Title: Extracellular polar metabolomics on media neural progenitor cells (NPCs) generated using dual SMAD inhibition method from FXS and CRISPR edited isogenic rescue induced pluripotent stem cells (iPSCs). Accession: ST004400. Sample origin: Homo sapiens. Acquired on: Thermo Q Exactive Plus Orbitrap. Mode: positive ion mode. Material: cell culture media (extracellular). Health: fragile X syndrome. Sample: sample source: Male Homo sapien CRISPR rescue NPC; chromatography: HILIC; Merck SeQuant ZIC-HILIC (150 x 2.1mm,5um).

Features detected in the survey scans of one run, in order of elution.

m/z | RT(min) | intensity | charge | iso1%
206.154 | 1.43 | 3.3e5 | - | -
268.132 | 1.43 | 7.5e4 | - | -
232.118 | 1.43 | 6.9e4 | - | -
169.133 | 1.43 | 6.5e4 | - | -
195.106 | 1.45 | 9.8e4 | - | -
164.056 | 1.45 | 9.5e4 | - | -
164.067 | 1.45 | 9.0e4 | - | -
246.097 | 1.45 | 7.6e4 | - | -
128.090 | 1.45 | 7.3e4 | - | -
140.070 | 1.47 | 3.1e5 | - | -
216.066 | 1.47 | 1.0e5 | - | -
149.100 | 1.47 | 9.4e4 | - | -
87.044 | 1.47 | 6.7e4 | - | -
268.071 | 1.47 | 6.6e4 | - | -
91.055 | 1.50 | 3.5e5 | - | -
136.067 | 1.50 | 2.0e5 | - | -
118.091 | 1.50 | 1.4e5 | - | -
149.082 | 1.50 | 1.1e5 | - | -
406.167 | 1.50 | 1.0e5 | - | -
231.112 | 1.50 | 9.9e4 | - | -
151.061 | 1.50 | 9.7e4 | - | -
261.121 | 1.50 | 8.5e4 | - | -
163.050 | 1.50 | 7.6e4 | - | -
251.054 | 1.50 | 7.3e4 | - | -
182.048 | 1.50 | 6.9e4 | - | -
170.096 | 1.50 | 6.9e4 | - | -
247.107 | 1.50 | 6.1e4 | - | -
178.133 | 1.52 | 1.1e5 | - | -
100.051 | 1.52 | 9.7e4 | - | -
176.070 | 1.52 | 9.1e4 | - | -
146.137 | 1.52 | 8.1e4 | - | -
163.123 | 1.55 | 1.6e5 | - | -
224.092 | 1.55 | 1.1e5 | - | -
180.129 | 1.55 | 1.1e5 | - | -
118.083 | 1.55 | 1.0e5 | - | -
204.113 | 1.55 | 9.7e4 | - | -
97.029 | 1.55 | 9.7e4 | - | -
221.128 | 1.55 | 8.1e4 | - | -
222.116 | 1.55 | 8.0e4 | - | -
279.133 | 1.55 | 6.1e4 | - | -
164.118 | 1.57 | 2.2e5 | - | -
103.087 | 1.57 | 7.8e4 | - | -
242.102 | 1.57 | 6.5e4 | - | -
193.108 | 1.57 | 6.5e4 | - | -
268.080 | 1.59 | 9.2e4 | - | -
232.108 | 1.59 | 7.3e4 | - | -
72.045 | 1.59 | 6.9e4 | - | -
146.165 | 1.59 | 6.2e4 | - | -
238.199 | 1.62 | 1.5e5 | - | -
120.091 | 1.62 | 1.0e5 | - | -
232.083 | 1.62 | 9.6e4 | - | -
160.967 | 1.62 | 9.5e4 | - | -
225.087 | 1.62 | 9.3e4 | - | -
126.077 | 1.62 | 9.1e4 | - | -
497.236 | 1.62 | 8.0e4 | - | -
268.244 | 1.62 | 7.9e4 | - | -
175.098 | 1.62 | 7.8e4 | - | -
142.106 | 1.62 | 7.3e4 | - | -
71.061 | 1.62 | 6.3e4 | - | -
177.113 | 1.64 | 8.5e4 | - | -
135.067 | 1.64 | 7.9e4 | - | -
144.113 | 1.64 | 7.7e4 | - | -
82.066 | 1.64 | 7.3e4 | - | -
137.071 | 1.66 | 3.9e5 | - | -
160.062 | 1.66 | 1.1e5 | - | -
400.243 | 1.66 | 8.2e4 | - | -
96.064 | 1.66 | 7.2e4 | - | -
206.117 | 1.66 | 6.1e4 | - | -
217.097 | 1.66 | 5.9e4 | - | -
136.067 | 1.69 | 2.3e5 | - | -
182.092 | 1.69 | 1.3e5 | - | -
225.131 | 1.69 | 9.4e4 | - | -
220.097 | 1.69 | 8.6e4 | - | -
151.123 | 1.69 | 8.1e4 | - | -
187.086 | 1.69 | 7.9e4 | - | -
158.100 | 1.69 | 7.7e4 | - | -
75.056 | 1.69 | 7.4e4 | - | -
122.086 | 1.69 | 6.8e4 | - | -
452.880 | 1.69 | 6.7e4 | - | -
149.068 | 1.69 | 5.3e4 | - | -
199.217 | 1.71 | 1.2e5 | - | -
252.048 | 1.71 | 8.8e4 | - | -
213.160 | 1.71 | 8.2e4 | - | -
106.053 | 1.71 | 7.6e4 | - | -
249.123 | 1.71 | 6.4e4 | - | -
91.055 | 1.74 | 4.0e5 | - | -
130.123 | 1.74 | 3.6e5 | - | -
204.138 | 1.74 | 1.5e5 | - | -
176.071 | 1.74 | 1.2e5 | - | -
206.067 | 1.74 | 1.2e5 | - | -
200.139 | 1.74 | 1.0e5 | - | -
139.123 | 1.74 | 9.9e4 | - | -
139.098 | 1.74 | 9.8e4 | - | -
282.119 | 1.74 | 9.7e4 | - | -
192.102 | 1.74 | 7.4e4 | - | -
313.176 | 1.76 | 9.5e4 | - | -
89.071 | 1.76 | 7.5e4 | - | -
119.049 | 1.78 | 9.5e4 | - | -
190.086 | 1.78 | 8.5e4 | - | -
97.992 | 1.78 | 7.9e4 | - | -
246.097 | 1.78 | 7.3e4 | - | -
198.149 | 1.78 | 7.2e4 | - | -
238.107 | 1.78 | 6.9e4 | - | -
384.581 | 1.81 | 1.4e5 | - | -
211.180 | 1.81 | 1.3e5 | - | -
178.133 | 1.81 | 1.1e5 | - | -
287.123 | 1.81 | 9.3e4 | - | -
339.311 | 1.83 | 1.5e5 | - | -
702.212 | 1.83 | 1.3e5 | - | -
389.253 | 1.85 | 1.7e5 | - | -
628.194 | 1.85 | 1.5e5 | - | -
290.189 | 1.85 | 1.5e5 | - | -
371.101 | 1.85 | 1.4e5 | - | -
485.289 | 1.88 | 1.9e5 | - | -
300.199 | 1.88 | 1.5e5 | - | -
256.850 | 1.88 | 1.5e5 | - | -
351.243 | 1.90 | 1.8e5 | - | -
502.318 | 1.90 | 1.7e5 | - | -
384.772 | 1.90 | 1.2e5 | - | -
348.201 | 1.93 | 3.2e5 | - | -
570.386 | 1.93 | 2.8e5 | - | -
421.317 | 1.93 | 2.7e5 | - | -
293.191 | 1.93 | 2.4e5 | - | -
733.478 | 1.93 | 2.1e5 | - | -
293.222 | 1.93 | 2.1e5 | - | -
742.480 | 1.93 | 1.6e5 | - | -
726.927 | 1.93 | 1.3e5 | - | -
729.140 | 1.93 | 1.2e5 | - | -
415.211 | 1.95 | 4.5e5 | 1 | 31
113.060 | 1.95 | 4.4e5 | - | -
304.175 | 1.95 | 3.3e5 | - | -
768.499 | 1.95 | 1.9e5 | - | -
781.509 | 1.95 | 1.8e5 | - | -
748.486 | 1.95 | 1.8e5 | - | -
712.464 | 1.95 | 1.7e5 | - | -
306.217 | 1.95 | 1.5e5 | - | -
119.086 | 1.95 | 1.3e5 | - | -
761.494 | 1.95 | 1.2e5 | - | -
267.123 | 1.97 | 3.3e5 | - | -
381.286 | 1.97 | 2.9e5 | - | -
121.065 | 1.97 | 2.8e5 | - | -
721.471 | 1.97 | 2.1e5 | - | -
765.581 | 1.97 | 1.8e5 | - | -
719.014 | 1.97 | 1.6e5 | - | -
713.047 | 1.97 | 1.6e5 | - | -
720.381 | 1.97 | 1.2e5 | - | -
725.474 | 2.00 | 2.4e5 | - | -
769.500 | 2.00 | 2.0e5 | - | -
713.463 | 2.00 | 1.7e5 | - | -
793.515 | 2.00 | 1.4e5 | - | -
743.485 | 2.00 | 1.3e5 | - | -
309.217 | 2.00 | 1.2e5 | - | -
806.523 | 2.00 | 1.1e5 | - | -
243.183 | 2.02 | 3.3e5 | - | -
692.451 | 2.02 | 2.6e5 | - | -
719.467 | 2.02 | 2.5e5 | - | -
715.466 | 2.02 | 2.5e5 | - | -
709.379 | 2.02 | 2.1e5 | - | -
716.884 | 2.02 | 1.8e5 | - | -
717.469 | 2.02 | 1.7e5 | - | -
239.102 | 2.02 | 1.7e5 | - | -
764.407 | 2.02 | 1.7e5 | - | -
709.464 | 2.02 | 1.7e5 | - | -
714.463 | 2.02 | 1.6e5 | - | -
740.483 | 2.02 | 1.6e5 | - | -
730.227 | 2.02 | 1.5e5 | - | -
720.469 | 2.05 | 2.8e5 | - | -
749.487 | 2.05 | 2.0e5 | 1 | 55
758.495 | 2.05 | 1.8e5 | - | -
759.494 | 2.05 | 1.7e5 | - | -
735.478 | 2.05 | 1.4e5 | - | -
687.368 | 2.05 | 1.4e5 | - | -
728.473 | 2.05 | 1.3e5 | - | -
288.253 | 2.07 | 2.3e5 | - | -
765.498 | 2.07 | 1.8e5 | - | -
740.387 | 2.07 | 1.7e5 | - | -
771.502 | 2.07 | 1.7e5 | - | -
729.474 | 2.07 | 1.7e5 | - | -
183.077 | 2.07 | 1.5e5 | - | -
724.383 | 2.07 | 1.4e5 | - | -
283.117 | 2.07 | 1.4e5 | - | -
284.206 | 2.09 | 2.0e5 | - | -
269.165 | 2.09 | 1.9e5 | - | -
772.502 | 2.09 | 1.5e5 | - | -
723.053 | 2.09 | 1.3e5 | - | -
747.402 | 2.09 | 1.1e5 | - | -
734.479 | 2.09 | 1.0e5 | - | -
223.154 | 2.12 | 1.9e5 | - | -
228.196 | 2.12 | 1.9e5 | - | -
511.327 | 2.12 | 1.5e5 | - | -
643.406 | 2.12 | 1.4e5 | - | -
465.285 | 2.14 | 2.3e5 | 2 | 63
445.288 | 2.14 | 1.9e5 | - | -
487.298 | 2.14 | 1.8e5 | - | -
221.153 | 2.14 | 1.8e5 | - | -
467.301 | 2.14 | 1.4e5 | - | -
754.405 | 2.14 | 1.3e5 | - | -
509.311 | 2.14 | 1.1e5 | - | -
780.458 | 2.16 | 3.2e5 | - | -
696.436 | 2.16 | 3.2e5 | 1 | 40
443.272 | 2.16 | 3.0e5 | 2 | 45
740.463 | 2.16 | 2.1e5 | - | -
401.262 | 2.16 | 2.0e5 | - | -
379.248 | 2.16 | 1.6e5 | - | -
423.275 | 2.16 | 1.6e5 | - | -
251.185 | 2.16 | 1.5e5 | - | -
824.483 | 2.16 | 1.5e5 | - | -
169.086 | 2.16 | 1.4e5 | - | -
621.393 | 2.16 | 1.3e5 | - | -
111.044 | 2.16 | 9.3e4 | - | -
190.126 | 2.16 | 8.9e4 | - | -
200.164 | 2.19 | 5.0e5 | - | -
736.432 | 2.19 | 4.2e5 | - | -
421.259 | 2.19 | 3.1e5 | 2 | 42
123.081 | 2.19 | 2.4e5 | - | -
121.101 | 2.19 | 8.3e4 | - | -
692.406 | 2.21 | 5.3e5 | 1 | 39
760.460 | 2.21 | 5.1e5 | 2 | 79
652.411 | 2.21 | 4.5e5 | 1 | 32
542.336 | 2.21 | 2.7e5 | 3 | 90
557.011 | 2.21 | 2.6e5 | 3 | 85
571.686 | 2.21 | 2.3e5 | 3 | 121
586.362 | 2.21 | 2.1e5 | 3 | 80
601.037 | 2.21 | 1.7e5 | - | -
826.499 | 2.21 | 1.6e5 | 2 | 70
782.473 | 2.24 | 3.8e5 | 2 | 83
527.660 | 2.24 | 3.0e5 | 3 | 57
804.486 | 2.24 | 1.9e5 | 2 | 112
377.232 | 2.24 | 1.4e5 | - | -
599.379 | 2.24 | 1.2e5 | - | -
196.133 | 2.24 | 1.2e5 | - | -
258.243 | 2.24 | 1.2e5 | - | -
207.017 | 2.24 | 1.1e5 | - | -
665.420 | 2.24 | 9.9e4 | - | -
230.248 | 2.26 | 4.6e5 | - | -
540.329 | 2.26 | 4.5e5 | 2 | 54
512.985 | 2.26 | 2.0e5 | 3 | 83
244.190 | 2.26 | 1.7e5 | - | -
179.064 | 2.26 | 1.5e5 | - | -
498.644 | 2.26 | 1.0e5 | - | -
200.184 | 2.26 | 7.8e4 | - | -
516.301 | 2.28 | 4.6e5 | 1 | 32
518.317 | 2.28 | 3.8e5 | 2 | 33
226.180 | 2.28 | 3.2e5 | - | -
274.273 | 2.28 | 1.8e5 | - | -
223.118 | 2.28 | 1.6e5 | - | -
496.303 | 2.28 | 1.6e5 | - | -
218.154 | 2.28 | 1.3e5 | - | -
139.018 | 2.28 | 1.2e5 | - | -
248.113 | 2.28 | 1.0e5 | - | -
169.072 | 2.28 | 1.0e5 | - | -
183.101 | 2.28 | 9.5e4 | - | -
472.275 | 2.31 | 3.5e5 | - | -
197.165 | 2.31 | 3.3e5 | - | -
109.101 | 2.31 | 1.0e5 | - | -
343.295 | 2.33 | 3.4e5 | - | -
186.112 | 2.33 | 3.4e5 | - | -
165.031 | 2.33 | 2.4e5 | - | -
327.201 | 2.36 | 4.0e5 | - | -
188.143 | 2.36 | 2.5e5 | - | -
428.249 | 2.36 | 2.4e5 | - | -
371.227 | 2.36 | 1.6e5 | - | -
156.138 | 2.36 | 1.4e5 | - | -
277.199 | 2.36 | 1.2e5 | - | -
546.487 | 2.36 | 1.0e5 | - | -
170.064 | 2.36 | 9.9e4 | - | -
281.116 | 2.36 | 7.7e4 | - | -
75.100 | 2.38 | 9.6e4 | - | -
168.102 | 2.38 | 9.5e4 | - | -
306.263 | 2.40 | 1.7e5 | - | -
128.107 | 2.40 | 1.4e5 | - | -
302.196 | 2.43 | 5.1e5 | - | -
172.133 | 2.43 | 1.7e5 | - | -
440.321 | 2.43 | 1.2e5 | - | -
384.222 | 2.43 | 1.1e5 | - | -
194.081 | 2.45 | 4.1e5 | - | -
256.175 | 2.45 | 3.4e5 | - | -
592.353 | 2.45 | 2.8e5 | - | -
133.086 | 2.45 | 2.5e5 | - | -
511.327 | 2.45 | 1.6e5 | - | -
165.113 | 2.45 | 1.4e5 | - | -
136.075 | 2.45 | 1.4e5 | - | -
556.405 | 2.45 | 1.2e5 | - | -
208.108 | 2.45 | 1.0e5 | - | -
569.256 | 2.47 | 2.8e5 | - | -
525.230 | 2.47 | 2.8e5 | - | -
400.217 | 2.47 | 1.6e5 | - | -
502.285 | 2.47 | 1.5e5 | - | -
583.272 | 2.47 | 1.4e5 | - | -
490.285 | 2.47 | 1.4e5 | - | -
185.128 | 2.47 | 1.4e5 | - | -
136.087 | 2.47 | 1.2e5 | - | -
106.086 | 2.47 | 1.2e5 | - | -
498.239 | 2.47 | 1.1e5 | - | -
220.097 | 2.47 | 1.0e5 | - | -
156.113 | 2.47 | 1.0e5 | - | -
504.301 | 2.50 | 4.6e5 | 1 | 24
298.186 | 2.50 | 4.6e5 | - | -
386.238 | 2.50 | 4.3e5 | - | -
548.327 | 2.50 | 3.7e5 | - | -
613.281 | 2.50 | 2.3e5 | - | -
489.313 | 2.50 | 2.0e5 | - | -
444.243 | 2.50 | 1.9e5 | - | -
657.308 | 2.50 | 1.6e5 | - | -
498.363 | 2.50 | 1.5e5 | - | -
356.191 | 2.50 | 1.5e5 | - | -
174.128 | 2.50 | 1.5e5 | - | -
122.071 | 2.50 | 1.5e5 | - | -
488.269 | 2.50 | 1.5e5 | - | -
373.225 | 2.50 | 1.4e5 | - | -
211.180 | 2.50 | 1.4e5 | - | -
784.488 | 2.50 | 1.3e5 | - | -
539.246 | 2.50 | 1.3e5 | - | -
210.112 | 2.50 | 1.2e5 | - | -
177.066 | 2.50 | 9.7e4 | - | -
114.083 | 2.52 | 4.0e5 | - | -
221.993 | 2.52 | 2.6e5 | - | -
204.138 | 2.52 | 2.1e5 | - | -
717.365 | 2.52 | 2.1e5 | - | -
402.233 | 2.52 | 2.0e5 | - | -
174.112 | 2.52 | 1.9e5 | - | -
136.056 | 2.52 | 1.8e5 | - | -
208.097 | 2.52 | 1.7e5 | - | -
458.259 | 2.52 | 1.7e5 | - | -
222.112 | 2.52 | 1.7e5 | - | -
141.006 | 2.52 | 1.7e5 | - | -
627.298 | 2.52 | 1.6e5 | - | -
253.128 | 2.52 | 1.4e5 | - | -
268.127 | 2.52 | 1.4e5 | - | -
533.340 | 2.52 | 1.4e5 | - | -
467.301 | 2.52 | 1.3e5 | - | -
128.118 | 2.52 | 1.2e5 | - | -
577.366 | 2.52 | 1.2e5 | - | -
164.056 | 2.52 | 1.0e5 | - | -
370.206 | 2.54 | 3.3e5 | - | -
296.098 | 2.54 | 3.2e5 | - | -
296.135 | 2.54 | 3.0e5 | - | -
144.048 | 2.54 | 2.0e5 | - | -
178.133 | 2.54 | 1.5e5 | - | -
202.126 | 2.54 | 1.3e5 | - | -
576.322 | 2.54 | 1.0e5 | - | -
430.264 | 2.57 | 4.2e5 | - | -
481.204 | 2.57 | 3.7e5 | - | -
326.180 | 2.57 | 3.1e5 | - | -
451.193 | 2.57 | 2.9e5 | - | -
680.405 | 2.57 | 1.8e5 | - | -
119.060 | 2.57 | 1.6e5 | - | -
165.066 | 2.57 | 1.5e5 | - | -
382.279 | 2.57 | 1.4e5 | - | -
423.274 | 2.57 | 1.3e5 | - | -
312.165 | 2.57 | 1.3e5 | - | -
621.893 | 2.57 | 1.2e5 | - | -
180.113 | 2.57 | 1.0e5 | - | -
119.084 | 2.57 | 1.0e5 | - | -
342.211 | 2.59 | 5.1e5 | - | -
91.055 | 2.59 | 4.2e5 | - | -
437.178 | 2.59 | 3.5e5 | - | -
192.138 | 2.59 | 3.1e5 | - | -
79.055 | 2.59 | 2.8e5 | - | -
474.290 | 2.59 | 2.6e5 | - | -
414.233 | 2.59 | 2.0e5 | - | -
87.044 | 2.59 | 1.9e5 | - | -
171.076 | 2.59 | 1.7e5 | - | -
495.219 | 2.59 | 1.6e5 | - | -
154.097 | 2.59 | 1.3e5 | - | -
160.076 | 2.59 | 1.0e5 | - | -
114.101 | 2.62 | 4.1e5 | - | -
267.144 | 2.62 | 3.0e5 | - | -
386.201 | 2.62 | 1.8e5 | - | -
181.026 | 2.62 | 1.6e5 | - | -
430.227 | 2.62 | 1.4e5 | - | -
228.232 | 2.62 | 1.3e5 | - | -
119.035 | 2.62 | 1.0e5 | - | -
154.072 | 2.62 | 9.9e4 | - | -
114.099 | 2.64 | 4.2e5 | - | -
407.167 | 2.64 | 2.1e5 | - | -
172.097 | 2.66 | 4.0e5 | - | -
393.151 | 2.66 | 2.8e5 | - | -
175.144 | 2.66 | 1.7e5 | - | -
479.189 | 2.66 | 1.2e5 | - | -
115.050 | 2.66 | 9.3e4 | - | -
247.166 | 2.69 | 5.0e5 | - | -
284.170 | 2.69 | 4.2e5 | - | -
636.379 | 2.69 | 2.0e5 | - | -
311.169 | 2.69 | 1.6e5 | - | -
461.278 | 2.69 | 1.4e5 | - | -
724.431 | 2.69 | 1.2e5 | - | -
284.178 | 2.69 | 1.1e5 | - | -
565.361 | 2.69 | 1.0e5 | - | -
366.160 | 2.69 | 9.0e4 | - | -
138.091 | 2.71 | 3.6e5 | - | -
162.058 | 2.71 | 1.1e5 | - | -
105.045 | 2.73 | 1.5e5 | - | -
213.159 | 2.73 | 9.3e4 | - | -
268.123 | 2.76 | 1.8e5 | - | -
237.123 | 2.76 | 1.1e5 | - | -
340.196 | 2.76 | 8.8e4 | - | -
87.056 | 2.76 | 8.8e4 | - | -
194.129 | 2.76 | 8.6e4 | - | -
446.259 | 2.78 | 2.0e5 | - | -
